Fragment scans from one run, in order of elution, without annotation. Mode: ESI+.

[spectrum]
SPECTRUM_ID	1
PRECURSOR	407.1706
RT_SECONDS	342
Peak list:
mass_to_charge:407.1761 y:100
mass_to_charge:390.1591 y:27
mass_to_charge:389.1638 y:61
mass_to_charge:375.1551 y:39
mass_to_charge:371.1489 y:24
mass_to_charge:361.1681 y:29
mass_to_charge:357.1369 y:28
mass_to_charge:347.1530 y:26
mass_to_charge:343.1561 y:35
mass_to_charge:329.1414 y:40
mass_to_charge:329.1035 y:30
mass_to_charge:315.1621 y:23
mass_to_charge:311.1270 y:26
mass_to_charge:283.1340 y:30
mass_to_charge:269.1180 y:28
mass_to_charge:255.1396 y:27
mass_to_charge:241.1234 y:28
mass_to_charge:227.1073 y:38
mass_to_charge:215.1073 y:26
mass_to_charge:213.0918 y:31
mass_to_charge:211.1120 y:24
mass_to_charge:201.0923 y:23
mass_to_charge:199.1126 y:27
mass_to_charge:199.0765 y:24
mass_to_charge:173.0971 y:28
mass_to_charge:171.1176 y:25
mass_to_charge:151.0760 y:27
mass_to_charge:123.0811 y:24
mass_to_charge:119.0862 y:24
mass_to_charge:109.0657 y:35
mass_to_charge:107.0864 y:29
mass_to_charge:95.0501 y:26
mass_to_charge:93.0708 y:32
mass_to_charge:83.0502 y:26
mass_to_charge:81.0709 y:26
mass_to_charge:69.0346 y:28

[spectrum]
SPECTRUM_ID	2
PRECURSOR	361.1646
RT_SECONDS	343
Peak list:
mass_to_charge:344.1568 y:82
mass_to_charge:343.1557 y:89
mass_to_charge:343.1156 y:66
mass_to_charge:315.1575 y:95
mass_to_charge:315.1306 y:83
mass_to_charge:301.1454 y:78
mass_to_charge:301.1113 y:67
mass_to_charge:297.1489 y:76
mass_to_charge:283.1356 y:77
mass_to_charge:269.1187 y:54
mass_to_charge:255.1376 y:78
mass_to_charge:255.1025 y:77
mass_to_charge:241.1227 y:100
mass_to_charge:241.0844 y:50
mass_to_charge:227.1069 y:83
mass_to_charge:213.1281 y:58
mass_to_charge:213.0909 y:61
mass_to_charge:211.1121 y:54
mass_to_charge:199.1117 y:72
mass_to_charge:187.1121 y:53
mass_to_charge:185.0960 y:59
mass_to_charge:183.1164 y:59
mass_to_charge:171.1167 y:57
mass_to_charge:163.0755 y:57
mass_to_charge:161.0965 y:53
mass_to_charge:159.0805 y:57
mass_to_charge:157.1014 y:54
mass_to_charge:143.0854 y:51
mass_to_charge:135.0802 y:58
mass_to_charge:121.0649 y:56
mass_to_charge:119.0858 y:66
mass_to_charge:109.0653 y:74
mass_to_charge:107.0862 y:61
mass_to_charge:95.0863 y:53
mass_to_charge:93.0706 y:51
mass_to_charge:81.0708 y:54

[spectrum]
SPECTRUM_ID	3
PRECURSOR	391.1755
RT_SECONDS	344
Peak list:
mass_to_charge:374.1605 y:33
mass_to_charge:373.1730 y:56
mass_to_charge:373.1308 y:40
mass_to_charge:359.1608 y:100
mass_to_charge:345.1714 y:42
mass_to_charge:345.1336 y:43
mass_to_charge:331.1598 y:31
mass_to_charge:331.1193 y:37
mass_to_charge:327.1601 y:36
mass_to_charge:327.1245 y:35
mass_to_charge:313.1093 y:31
mass_to_charge:299.1293 y:35
mass_to_charge:285.1493 y:35
mass_to_charge:285.1143 y:50
mass_to_charge:271.1330 y:37
mass_to_charge:267.1385 y:35
mass_to_charge:253.1222 y:44
mass_to_charge:243.1017 y:35
mass_to_charge:241.1224 y:37
mass_to_charge:229.1224 y:33
mass_to_charge:227.1067 y:36
mass_to_charge:225.0913 y:34
mass_to_charge:215.1073 y:36
mass_to_charge:213.1277 y:35
mass_to_charge:211.1120 y:38
mass_to_charge:197.0961 y:34
mass_to_charge:171.1170 y:32
mass_to_charge:149.0241 y:37
mass_to_charge:145.1013 y:34
mass_to_charge:135.0807 y:45
mass_to_charge:123.0807 y:33
mass_to_charge:109.0654 y:42
mass_to_charge:107.0861 y:36
mass_to_charge:86.0973 y:46
mass_to_charge:83.0499 y:30
mass_to_charge:70.0660 y:38

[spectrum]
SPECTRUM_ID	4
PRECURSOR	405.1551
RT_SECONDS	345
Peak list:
mass_to_charge:405.1594 y:100
mass_to_charge:387.1927 y:39
mass_to_charge:387.1449 y:36
mass_to_charge:373.1342 y:27
mass_to_charge:359.1501 y:35
mass_to_charge:345.1336 y:37
mass_to_charge:341.1388 y:40
mass_to_charge:313.1450 y:32
mass_to_charge:299.1300 y:37
mass_to_charge:285.1136 y:26
mass_to_charge:257.1191 y:28
mass_to_charge:255.1399 y:25
mass_to_charge:253.1229 y:24
mass_to_charge:239.1078 y:30
mass_to_charge:225.1282 y:24
mass_to_charge:215.1081 y:27
mass_to_charge:211.1128 y:30
mass_to_charge:209.1330 y:23
mass_to_charge:199.1134 y:24
mass_to_charge:195.1183 y:25
mass_to_charge:187.1123 y:23
mass_to_charge:185.0971 y:23
mass_to_charge:177.0919 y:24
mass_to_charge:163.0761 y:27
mass_to_charge:157.1024 y:26
mass_to_charge:123.0812 y:23
mass_to_charge:121.0656 y:25
mass_to_charge:119.0866 y:27
mass_to_charge:113.0607 y:23
mass_to_charge:109.0654 y:33
mass_to_charge:107.0864 y:26
mass_to_charge:97.0657 y:24
mass_to_charge:95.0866 y:25
mass_to_charge:95.0500 y:31
mass_to_charge:81.0708 y:27
mass_to_charge:69.0345 y:23

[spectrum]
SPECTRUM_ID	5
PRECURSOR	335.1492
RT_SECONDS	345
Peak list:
mass_to_charge:318.1355 y:57
mass_to_charge:317.1409 y:100
mass_to_charge:303.1321 y:72
mass_to_charge:299.1289 y:44
mass_to_charge:289.1442 y:76
mass_to_charge:275.1310 y:64
mass_to_charge:275.0970 y:50
mass_to_charge:271.1331 y:69
mass_to_charge:261.1108 y:42
mass_to_charge:258.1111 y:40
mass_to_charge:257.1191 y:50
mass_to_charge:243.1381 y:64
mass_to_charge:229.1225 y:87
mass_to_charge:229.0862 y:55
mass_to_charge:215.1065 y:67
mass_to_charge:211.1122 y:44
mass_to_charge:203.1055 y:44
mass_to_charge:201.1268 y:49
mass_to_charge:201.0915 y:68
mass_to_charge:197.0961 y:40
mass_to_charge:187.1115 y:62
mass_to_charge:187.0754 y:40
mass_to_charge:185.0967 y:39
mass_to_charge:173.0962 y:66
mass_to_charge:171.1168 y:50
mass_to_charge:164.0701 y:44
mass_to_charge:159.1171 y:42
mass_to_charge:159.0804 y:51
mass_to_charge:157.1016 y:52
mass_to_charge:145.1016 y:47
mass_to_charge:133.1015 y:46
mass_to_charge:120.0579 y:71
mass_to_charge:119.0861 y:49
mass_to_charge:109.0653 y:45
mass_to_charge:107.0862 y:52
mass_to_charge:105.0704 y:44

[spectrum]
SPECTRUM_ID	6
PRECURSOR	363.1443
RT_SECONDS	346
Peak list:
mass_to_charge:346.1677 y:43
mass_to_charge:345.1734 y:68
mass_to_charge:345.1351 y:78
mass_to_charge:331.1271 y:76
mass_to_charge:317.1395 y:99
mass_to_charge:303.1285 y:82
mass_to_charge:299.1648 y:46
mass_to_charge:299.1289 y:61
mass_to_charge:285.1136 y:61
mass_to_charge:271.1336 y:54
mass_to_charge:271.1012 y:56
mass_to_charge:257.1180 y:100
mass_to_charge:257.0912 y:55
mass_to_charge:243.1381 y:45
mass_to_charge:243.1022 y:62
mass_to_charge:239.1086 y:61
mass_to_charge:229.1216 y:50
mass_to_charge:215.1069 y:64
mass_to_charge:211.1122 y:51
mass_to_charge:201.0913 y:58
mass_to_charge:197.0959 y:47
mass_to_charge:187.1119 y:45
mass_to_charge:185.0965 y:46
mass_to_charge:173.0963 y:58
mass_to_charge:171.1172 y:46
mass_to_charge:159.1173 y:43
mass_to_charge:159.0804 y:45
mass_to_charge:157.1015 y:52
mass_to_charge:133.1014 y:43
mass_to_charge:131.0858 y:46
mass_to_charge:123.0808 y:45
mass_to_charge:119.0858 y:52
mass_to_charge:109.0654 y:47
mass_to_charge:93.0704 y:46
mass_to_charge:83.0498 y:45
mass_to_charge:81.0706 y:45

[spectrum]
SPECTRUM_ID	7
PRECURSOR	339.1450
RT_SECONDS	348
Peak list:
mass_to_charge:322.1300 y:51
mass_to_charge:321.1357 y:100
mass_to_charge:308.1138 y:67
mass_to_charge:307.1298 y:48
mass_to_charge:293.1403 y:73
mass_to_charge:275.1286 y:73
mass_to_charge:262.1083 y:62
mass_to_charge:261.1100 y:77
mass_to_charge:247.1319 y:52
mass_to_charge:247.0945 y:48
mass_to_charge:243.1015 y:50
mass_to_charge:233.1162 y:72
mass_to_charge:219.1006 y:69
mass_to_charge:215.1066 y:82
mass_to_charge:205.1230 y:53
mass_to_charge:205.0854 y:51
mass_to_charge:201.0911 y:53
mass_to_charge:191.1068 y:63
mass_to_charge:189.0909 y:49
mass_to_charge:187.1116 y:59
mass_to_charge:177.0910 y:56
mass_to_charge:173.0963 y:79
mass_to_charge:149.0963 y:49
mass_to_charge:145.1013 y:58
mass_to_charge:137.0596 y:65
mass_to_charge:135.0808 y:57
mass_to_charge:133.1013 y:61
mass_to_charge:121.0650 y:72
mass_to_charge:119.0859 y:57
mass_to_charge:109.0653 y:75
mass_to_charge:107.0860 y:49
mass_to_charge:105.0705 y:54
mass_to_charge:95.0498 y:61
mass_to_charge:93.0705 y:66
mass_to_charge:83.0497 y:48
mass_to_charge:81.0705 y:52

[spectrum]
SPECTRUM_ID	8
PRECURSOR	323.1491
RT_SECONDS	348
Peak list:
mass_to_charge:306.1351 y:48
mass_to_charge:305.1395 y:81
mass_to_charge:292.1184 y:50
mass_to_charge:291.1324 y:75
mass_to_charge:287.1281 y:37
mass_to_charge:277.1425 y:40
mass_to_charge:264.1237 y:45
mass_to_charge:263.1305 y:38
mass_to_charge:263.0889 y:46
mass_to_charge:259.1336 y:44
mass_to_charge:246.1117 y:46
mass_to_charge:245.1162 y:52
mass_to_charge:245.0799 y:40
mass_to_charge:231.1361 y:44
mass_to_charge:231.0990 y:42
mass_to_charge:217.1219 y:65
mass_to_charge:217.0854 y:59
mass_to_charge:203.1062 y:68
mass_to_charge:199.1117 y:48
mass_to_charge:191.1063 y:42
mass_to_charge:189.0907 y:62
mass_to_charge:185.0963 y:40
mass_to_charge:175.1116 y:44
mass_to_charge:175.0754 y:42
mass_to_charge:173.0962 y:57
mass_to_charge:171.1168 y:43
mass_to_charge:161.0959 y:49
mass_to_charge:157.1013 y:46
mass_to_charge:147.0808 y:45
mass_to_charge:145.1011 y:51
mass_to_charge:135.0806 y:41
mass_to_charge:133.1013 y:45
mass_to_charge:131.0703 y:42
mass_to_charge:119.0858 y:43
mass_to_charge:109.0652 y:55
mass_to_charge:59.0501 y:100

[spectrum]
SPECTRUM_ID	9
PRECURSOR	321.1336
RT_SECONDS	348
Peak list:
mass_to_charge:304.1557 y:32
mass_to_charge:303.1569 y:46
mass_to_charge:303.1270 y:57
mass_to_charge:289.1174 y:64
mass_to_charge:275.1285 y:53
mass_to_charge:271.1080 y:29
mass_to_charge:262.1099 y:31
mass_to_charge:261.1151 y:45
mass_to_charge:257.1548 y:30
mass_to_charge:257.1159 y:39
mass_to_charge:247.1068 y:29
mass_to_charge:243.1005 y:46
mass_to_charge:233.1153 y:32
mass_to_charge:229.1226 y:46
mass_to_charge:229.0972 y:70
mass_to_charge:215.1067 y:75
mass_to_charge:203.1063 y:29
mass_to_charge:201.1268 y:37
mass_to_charge:201.0894 y:44
mass_to_charge:199.1116 y:33
mass_to_charge:197.0958 y:29
mass_to_charge:196.0969 y:30
mass_to_charge:187.1119 y:44
mass_to_charge:175.1118 y:32
mass_to_charge:173.0961 y:48
mass_to_charge:171.1173 y:29
mass_to_charge:164.0704 y:100
mass_to_charge:159.0807 y:37
mass_to_charge:157.1014 y:31
mass_to_charge:145.1013 y:46
mass_to_charge:143.0857 y:33
mass_to_charge:138.0912 y:30
mass_to_charge:131.0855 y:33
mass_to_charge:121.1016 y:30
mass_to_charge:119.0857 y:35
mass_to_charge:107.0863 y:29

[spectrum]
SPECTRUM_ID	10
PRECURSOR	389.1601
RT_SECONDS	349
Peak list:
mass_to_charge:372.1464 y:45
mass_to_charge:371.1493 y:100
mass_to_charge:357.1404 y:55
mass_to_charge:343.1559 y:91
mass_to_charge:329.1423 y:78
mass_to_charge:315.1261 y:47
mass_to_charge:297.1509 y:53
mass_to_charge:283.1340 y:90
mass_to_charge:271.9391 y:59
mass_to_charge:269.1191 y:49
mass_to_charge:241.1234 y:65
mass_to_charge:239.1437 y:44
mass_to_charge:229.1237 y:49
mass_to_charge:227.1080 y:67
mass_to_charge:211.1127 y:60
mass_to_charge:209.0967 y:47
mass_to_charge:203.1072 y:60
mass_to_charge:199.1128 y:49
mass_to_charge:189.0920 y:50
mass_to_charge:185.0966 y:48
mass_to_charge:173.0971 y:46
mass_to_charge:159.0809 y:45
mass_to_charge:157.1019 y:57
mass_to_charge:151.0758 y:48
mass_to_charge:145.1017 y:48
mass_to_charge:135.0809 y:55
mass_to_charge:133.1016 y:48
mass_to_charge:119.0861 y:72
mass_to_charge:109.0656 y:52
mass_to_charge:107.0859 y:82
mass_to_charge:105.0706 y:49
mass_to_charge:95.0864 y:51
mass_to_charge:95.0500 y:59
mass_to_charge:93.0706 y:48
mass_to_charge:86.0972 y:45
mass_to_charge:83.0501 y:62

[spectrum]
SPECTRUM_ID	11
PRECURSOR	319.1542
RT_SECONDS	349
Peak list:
mass_to_charge:301.1448 y:91
mass_to_charge:301.1111 y:46
mass_to_charge:287.1375 y:60
mass_to_charge:273.1492 y:100
mass_to_charge:273.1132 y:64
mass_to_charge:259.1341 y:78
mass_to_charge:259.0945 y:52
mass_to_charge:255.1381 y:54
mass_to_charge:245.1139 y:43
mass_to_charge:241.1221 y:54
mass_to_charge:231.1373 y:57
mass_to_charge:231.1000 y:57
mass_to_charge:227.1067 y:52
mass_to_charge:217.1211 y:50
mass_to_charge:213.1272 y:63
mass_to_charge:213.0915 y:66
mass_to_charge:203.1066 y:45
mass_to_charge:199.1118 y:62
mass_to_charge:196.1332 y:76
mass_to_charge:189.0904 y:43
mass_to_charge:187.1120 y:52
mass_to_charge:185.1323 y:39
mass_to_charge:185.0961 y:66
mass_to_charge:173.0964 y:47
mass_to_charge:171.1168 y:62
mass_to_charge:159.1168 y:40
mass_to_charge:159.0806 y:44
mass_to_charge:157.1015 y:65
mass_to_charge:145.1013 y:44
mass_to_charge:143.0857 y:50
mass_to_charge:133.1015 y:40
mass_to_charge:131.0859 y:40
mass_to_charge:119.0858 y:42
mass_to_charge:113.0600 y:56
mass_to_charge:107.0860 y:45
mass_to_charge:83.0500 y:42

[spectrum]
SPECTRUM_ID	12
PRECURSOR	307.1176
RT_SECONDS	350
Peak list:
mass_to_charge:307.1214 y:100
mass_to_charge:290.1397 y:54
mass_to_charge:290.1027 y:45
mass_to_charge:289.1443 y:73
mass_to_charge:289.1084 y:54
mass_to_charge:276.1238 y:38
mass_to_charge:262.1447 y:44
mass_to_charge:261.1471 y:48
mass_to_charge:261.1129 y:63
mass_to_charge:247.1300 y:45
mass_to_charge:247.0935 y:58
mass_to_charge:243.1384 y:49
mass_to_charge:243.1006 y:39
mass_to_charge:233.1156 y:40
mass_to_charge:229.1213 y:42
mass_to_charge:229.0844 y:57
mass_to_charge:219.1012 y:42
mass_to_charge:215.1062 y:66
mass_to_charge:201.1269 y:51
mass_to_charge:201.0910 y:73
mass_to_charge:191.1066 y:47
mass_to_charge:189.0912 y:39
mass_to_charge:187.1120 y:65
mass_to_charge:187.0752 y:42
mass_to_charge:177.0912 y:43
mass_to_charge:175.1117 y:41
mass_to_charge:173.1329 y:45
mass_to_charge:173.0963 y:66
mass_to_charge:161.0960 y:45
mass_to_charge:159.1168 y:65
mass_to_charge:159.0805 y:66
mass_to_charge:147.0806 y:38
mass_to_charge:145.1013 y:57
mass_to_charge:131.0857 y:41
mass_to_charge:119.0857 y:48
mass_to_charge:107.0860 y:41

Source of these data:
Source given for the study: environmental samples
Study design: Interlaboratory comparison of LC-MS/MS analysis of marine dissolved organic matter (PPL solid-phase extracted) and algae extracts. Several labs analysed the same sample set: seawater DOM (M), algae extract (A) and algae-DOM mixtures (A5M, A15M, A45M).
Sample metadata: material: marine dissolved organic matter, PPL extract; extract: PPL solid-phase extraction; method: laboratory 12
Data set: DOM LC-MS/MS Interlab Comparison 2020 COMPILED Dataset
